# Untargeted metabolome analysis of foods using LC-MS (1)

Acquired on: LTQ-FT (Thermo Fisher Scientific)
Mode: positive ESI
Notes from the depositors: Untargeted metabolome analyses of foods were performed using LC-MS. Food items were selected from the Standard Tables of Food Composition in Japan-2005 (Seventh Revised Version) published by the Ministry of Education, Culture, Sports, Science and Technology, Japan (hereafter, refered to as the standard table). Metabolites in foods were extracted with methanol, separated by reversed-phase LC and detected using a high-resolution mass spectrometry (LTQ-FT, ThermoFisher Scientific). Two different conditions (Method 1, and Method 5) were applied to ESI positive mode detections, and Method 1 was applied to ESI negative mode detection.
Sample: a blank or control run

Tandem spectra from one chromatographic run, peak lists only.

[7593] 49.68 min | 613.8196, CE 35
{597.234,64;594.899,100;581.165,78;540.601,85;524.079,81;459.061,27}

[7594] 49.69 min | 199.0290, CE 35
{181.035,23;179.949,5;157.950,100;154.904,2;153.076,3;135.116,4;128.132,7;125.132,2;123.960,2;122.111,4;121.037,10;111.047,14;106.860,10;100.033,3;98.955,4;97.023,16;94.863,3;93.011,8;90.954,2;82.918,11;80.950,8;68.901,8;66.995,3}

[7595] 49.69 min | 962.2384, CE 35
{934.954,100}

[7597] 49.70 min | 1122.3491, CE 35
{1100.427,74;990.936,28;990.140,100;890.144,56;878.226,17;871.490,9;789.950,7;778.986,7;778.349,11;679.344,9;589.701,6;442.020,6}

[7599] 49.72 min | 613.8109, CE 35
{595.570,18;594.732,14;582.937,19;581.516,21;577.212,45;572.798,31;570.957,15;568.228,94;540.130,100;484.855,19}

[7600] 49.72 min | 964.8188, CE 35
{902.221,100}

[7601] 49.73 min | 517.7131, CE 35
{500.507,55;499.533,68;495.335,69;475.250,45;471.052,40;414.116,50;348.065,100;347.196,92}

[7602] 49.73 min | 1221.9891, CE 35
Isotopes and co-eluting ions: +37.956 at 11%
{1090.888,6;1089.956,100;1070.057,10;991.006,3;990.188,58;979.258,9;978.084,17;957.946,5;891.273,9;890.196,13;878.344,20;867.287,9;859.824,4;362.432,2}

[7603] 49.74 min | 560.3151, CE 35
{550.716,25;545.022,11;542.129,100;525.130,48;519.286,14;514.004,8;499.683,25;462.073,38;452.831,13;425.810,8;412.290,36}

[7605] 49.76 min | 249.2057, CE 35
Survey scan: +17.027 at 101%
{233.061,2;231.069,14;202.986,5;193.185,3;174.847,7;172.953,100;165.127,10;133.177,12;117.029,12;101.060,2;87.102,2}

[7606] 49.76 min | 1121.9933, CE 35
{1103.593,6;991.002,17;990.016,100;890.192,24;878.100,35;838.180,16;790.186,15;778.943,3;778.143,36;767.061,5;766.287,8;758.228,11;678.616,5;666.926,3;666.204,4;655.338,2;565.949,4;546.116,5;473.112,2;430.056,5}

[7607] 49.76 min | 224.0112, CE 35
{207.013,36;189.067,9;183.119,100}

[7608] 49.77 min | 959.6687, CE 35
{941.177,78;931.826,67;923.706,100;804.732,67;784.549,20}

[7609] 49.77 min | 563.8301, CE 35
{529.029,100}

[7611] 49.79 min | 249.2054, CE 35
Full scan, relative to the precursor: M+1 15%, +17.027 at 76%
{231.111,14;220.826,4;202.895,3;193.193,2;174.815,22;172.924,100;114.958,23;100.964,5}

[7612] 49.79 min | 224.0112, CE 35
{207.165,37;196.041,3;182.921,100;180.169,4}

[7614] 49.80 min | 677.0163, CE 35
{608.999,100;587.156,29}

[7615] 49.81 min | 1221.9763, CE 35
{1203.682,21;1148.316,54;1091.201,15;1090.362,100;990.286,65;979.013,13;970.345,28;890.202,24;878.008,11;866.125,13;766.218,6;756.043,24;472.385,16}

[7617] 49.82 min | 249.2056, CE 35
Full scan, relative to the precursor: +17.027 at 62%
{231.001,10;206.959,2;193.080,5;189.101,4;174.969,10;172.895,100;116.937,10;101.033,5}

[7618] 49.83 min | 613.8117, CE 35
{594.991,11;580.356,29;512.057,100;415.241,31}

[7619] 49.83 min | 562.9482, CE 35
{502.043,100}

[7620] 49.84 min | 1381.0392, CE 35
{1282.382,32;1242.231,87;962.654,100;780.935,37}

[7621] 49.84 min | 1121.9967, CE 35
{991.266,24;990.084,100;890.066,18;878.801,9;878.037,12;856.028,4;790.245,4;696.311,2;678.069,5;667.211,4}

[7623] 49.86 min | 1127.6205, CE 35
{953.668,100;914.060,24;411.234,80}

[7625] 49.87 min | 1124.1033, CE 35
{1064.279,60;1006.685,45;892.240,100;691.522,43}

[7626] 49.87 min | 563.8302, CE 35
{555.313,100;547.395,41;546.695,32;545.087,72;519.838,30;518.366,54;509.688,12;490.064,20;467.481,34;463.462,35;461.155,11;425.858,30}

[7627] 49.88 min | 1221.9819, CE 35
{1091.173,6;1089.908,98;1070.119,6;990.995,5;990.041,100;978.248,18;957.811,13;890.255,26;878.988,8;878.284,27;858.371,10;778.180,19;766.001,2;634.051,9}

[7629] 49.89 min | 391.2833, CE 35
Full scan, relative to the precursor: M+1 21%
{375.217,6;361.051,6;357.032,9;348.332,11;343.319,10;333.367,5;325.385,5;323.047,14;294.049,4;279.986,72;278.898,6;261.782,17;260.917,42;214.751,4;207.075,5;189.156,6;181.169,8;175.204,3;168.064,35;166.974,11;150.007,68;149.021,100;136.820,4;123.161,5}

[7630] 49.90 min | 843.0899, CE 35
{826.545,57;799.077,90;769.055,67;751.651,34;715.145,100;694.118,30;686.846,52;684.861,80;619.121,55;607.031,26}

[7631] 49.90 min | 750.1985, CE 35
{745.532,100;714.126,48;703.474,26}

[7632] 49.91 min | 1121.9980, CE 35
{1094.824,7;1092.976,3;990.995,16;990.115,100;971.470,8;970.018,3;890.069,23;879.305,23;878.238,10;858.170,5;779.294,6;778.118,17;666.021,2;546.258,3;434.146,5}

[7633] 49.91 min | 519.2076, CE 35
{501.777,18;500.941,71;492.254,100;484.019,35;483.013,20;407.225,23;272.839,51}

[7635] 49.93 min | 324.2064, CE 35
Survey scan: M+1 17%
{268.152,100;212.156,2}

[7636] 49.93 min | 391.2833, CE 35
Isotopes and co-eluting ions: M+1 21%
{374.920,10;361.281,12;356.811,46;333.336,6;328.943,12;279.927,5;279.189,31;260.035,21;234.970,50;216.844,5;168.813,9;168.028,36;150.142,77;149.098,100;132.967,7}

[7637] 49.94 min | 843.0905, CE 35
{834.353,13;825.072,100;806.989,49;799.485,11;797.008,45;758.866,25;750.209,20;656.485,35;439.404,14}

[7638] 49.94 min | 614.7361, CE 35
{606.418,100;592.507,99;569.928,85;548.045,57;538.368,36;402.125,60;386.771,28;314.953,84;156.978,49}

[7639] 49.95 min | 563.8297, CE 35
{547.223,75;546.105,100;545.318,58;192.233,13}

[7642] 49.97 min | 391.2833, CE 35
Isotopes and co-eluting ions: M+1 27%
{346.023,9;316.219,14;311.237,25;280.096,100;279.000,31;261.175,52;237.907,23;167.870,36;149.003,75;127.054,13}

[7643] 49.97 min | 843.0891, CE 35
{374.517,100}

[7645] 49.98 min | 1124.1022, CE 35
{780.130,100;778.947,69}

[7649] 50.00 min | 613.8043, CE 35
{605.054,16;599.177,34;595.138,22;578.133,16;575.438,18;571.474,47;570.807,23;567.388,22;551.581,28;485.013,100;466.108,18;427.345,20;384.222,11;348.894,7;321.151,14;278.711,8;273.784,36}

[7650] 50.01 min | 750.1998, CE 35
{732.624,100;731.957,79;563.099,21;523.351,24}

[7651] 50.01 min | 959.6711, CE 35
{658.462,100}

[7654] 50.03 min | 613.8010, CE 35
{599.281,86;596.022,34;595.147,75;585.877,57;568.000,100;567.154,15;528.852,14;517.210,19;515.456,42;508.047,60;493.737,23;465.799,48;358.152,43;335.175,27;221.148,19;204.975,26}

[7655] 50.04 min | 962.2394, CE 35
{944.210,100;942.120,59;915.666,55;817.581,38;419.141,32}

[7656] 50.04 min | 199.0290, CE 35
{181.105,27;180.164,13;163.100,17;157.937,100;153.006,2;142.179,3;141.038,3;137.886,3;135.052,6;124.984,2;121.134,7;113.953,9;110.871,13;107.141,7;104.857,3;101.046,3;100.082,4;97.906,4;97.042,18;96.046,4;94.958,12;92.992,7;85.868,5;85.017,3;83.957,4;82.941,20;80.986,6;79.101,3}

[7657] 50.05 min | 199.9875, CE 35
{182.053,5;158.946,100}

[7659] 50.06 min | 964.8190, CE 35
{429.193,75;367.106,100}

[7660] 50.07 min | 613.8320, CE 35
{572.447,33;560.572,100;559.366,23;552.672,46;348.020,16;315.097,43;314.128,21;282.144,20;279.757,15}

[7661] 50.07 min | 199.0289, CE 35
{181.055,27;171.052,4;162.937,12;157.960,100;155.149,3;142.158,3;139.114,3;135.086,4;125.080,8;121.004,10;114.008,4;110.993,7;108.890,4;107.069,8;96.910,22;95.059,5;92.879,3;83.080,11;80.933,6;72.038,2;68.942,2}

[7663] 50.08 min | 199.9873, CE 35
{183.078,2;182.011,3;181.062,3;164.064,4;158.935,100;139.885,4;115.035,2;108.009,2;98.943,3;95.978,2;86.032,3;83.028,2}
